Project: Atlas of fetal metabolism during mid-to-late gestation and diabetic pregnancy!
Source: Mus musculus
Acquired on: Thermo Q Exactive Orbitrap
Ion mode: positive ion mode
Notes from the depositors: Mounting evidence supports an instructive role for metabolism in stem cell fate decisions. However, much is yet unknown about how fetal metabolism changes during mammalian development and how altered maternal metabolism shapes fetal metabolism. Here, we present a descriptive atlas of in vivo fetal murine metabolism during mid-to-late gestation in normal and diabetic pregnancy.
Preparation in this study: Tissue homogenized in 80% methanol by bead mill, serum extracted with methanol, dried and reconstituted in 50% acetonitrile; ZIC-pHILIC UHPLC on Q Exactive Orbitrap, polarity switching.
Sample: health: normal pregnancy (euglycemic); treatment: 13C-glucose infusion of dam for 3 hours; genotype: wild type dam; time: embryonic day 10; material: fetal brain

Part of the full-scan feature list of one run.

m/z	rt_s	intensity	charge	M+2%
289.0483	403	1.4e5	-	-
230.0418	403	1.2e5	-	-
304.0858	403	1.0e5	-	-
213.0155	403	9.5e4	-	-
192.0501	403	9.4e4	-	-
258.0443	403	8.1e4	-	-
206.1330	403	6.9e4	-	-
220.1174	403	6.8e4	-	-
307.0587	403	6.3e4	-	-
186.0964	403	5.6e4	-	-
154.0496	403	5.4e4	-	-
216.0629	403	5.0e4	-	-
269.9759	403	4.7e4	-	-
720.0171	403	4.5e4	-	-
147.0650	403	4.3e4	-	-
401.1758	403	4.0e4	-	-
169.0355	403	3.9e4	-	-
176.0915	403	3.9e4	-	-
80.9484	403	3.8e4	-	-
203.0912	403	3.7e4	-	-
226.1081	403	3.4e4	-	-
254.0690	403	3.3e4	-	-
222.0966	403	3.3e4	-	-
380.1112	403	2.9e4	-	-
330.1288	403	2.9e4	-	-
184.0602	403	2.5e4	-	-
218.1019	403	2.5e4	-	-
242.1229	403	2.2e4	-	-
234.1081	403	2.1e4	-	-
167.0484	403	2.1e4	-	-
167.0701	403	2.1e4	-	-
190.0820	403	2.0e4	-	-
207.1240	403	1.9e4	-	-
248.1123	403	1.8e4	-	-
348.0853	403	1.8e4	-	-
208.0450	403	1.7e4	-	-
408.1425	403	1.6e4	-	-
290.2683	403	1.5e4	-	-
182.0328	403	1.2e4	-	-
227.1021	403	1.2e4	-	-
313.9826	406	2.4e5	1	-
165.0756	406	8.8e4	-	-
413.0964	406	6.8e4	-	-
312.9861	406	5.9e4	-	-
79.2283	406	5.3e4	-	-
183.0434	406	4.3e4	-	-
79.0064	406	4.1e4	-	-
391.9596	406	4.0e4	-	-
79.4501	406	4.0e4	-	-
360.1394	406	3.7e4	-	-
196.0066	406	3.2e4	-	-
332.0744	406	2.9e4	-	-
129.0546	406	2.8e4	-	-
188.1030	406	2.5e4	-	-
111.0443	406	1.5e4	-	-
152.1279	406	1.5e4	-	-
212.0106	410	1.9e5	-	-
212.1757	410	1.7e5	-	-
212.0865	410	1.7e5	-	-
192.1592	410	7.2e4	-	-
252.1075	410	6.2e4	-	-
79.6725	410	5.3e4	-	-
78.7850	410	5.2e4	-	-
220.0636	410	4.2e4	-	-
212.0743	410	3.6e4	-	-
176.1279	410	3.4e4	-	-
209.9870	410	3.3e4	-	-
282.1175	413	8.8e4	-	-
236.0054	413	6.8e4	-	-
228.1074	413	6.3e4	-	-
276.1910	413	4.5e4	-	-
198.0104	413	3.1e4	-	-
284.1248	413	2.4e4	-	-
79.0071	416	2.2e5	-	-
336.0524	416	2.2e5	-	-
79.4509	416	2.1e5	-	-
446.0531	416	2.0e5	-	-
179.0403	416	1.9e5	-	-
499.0556	416	1.9e5	-	-
177.0433	416	1.7e5	-	-
285.0464	416	1.6e5	-	-
342.0436	416	1.6e5	-	-
497.0586	416	1.5e5	-	-
501.0525	416	1.4e5	-	-
552.0584	416	1.3e5	-	-
79.6728	416	1.2e5	-	-
283.0493	416	1.1e5	-	-
554.0562	416	1.0e5	-	-
287.0433	416	1.0e5	-	-
553.0578	416	1.0e5	-	-
605.0600	416	9.6e4	1	94
875.0709	416	8.3e4	1	39
658.0650	416	8.1e4	-	-
660.0619	416	8.0e4	-	-
391.0530	416	7.8e4	-	-
120.0501	416	7.5e4	-	-
178.0708	416	7.1e4	-	-
874.0721	416	7.1e4	-	-
503.0493	416	6.8e4	-	-
181.0374	416	6.5e4	-	-
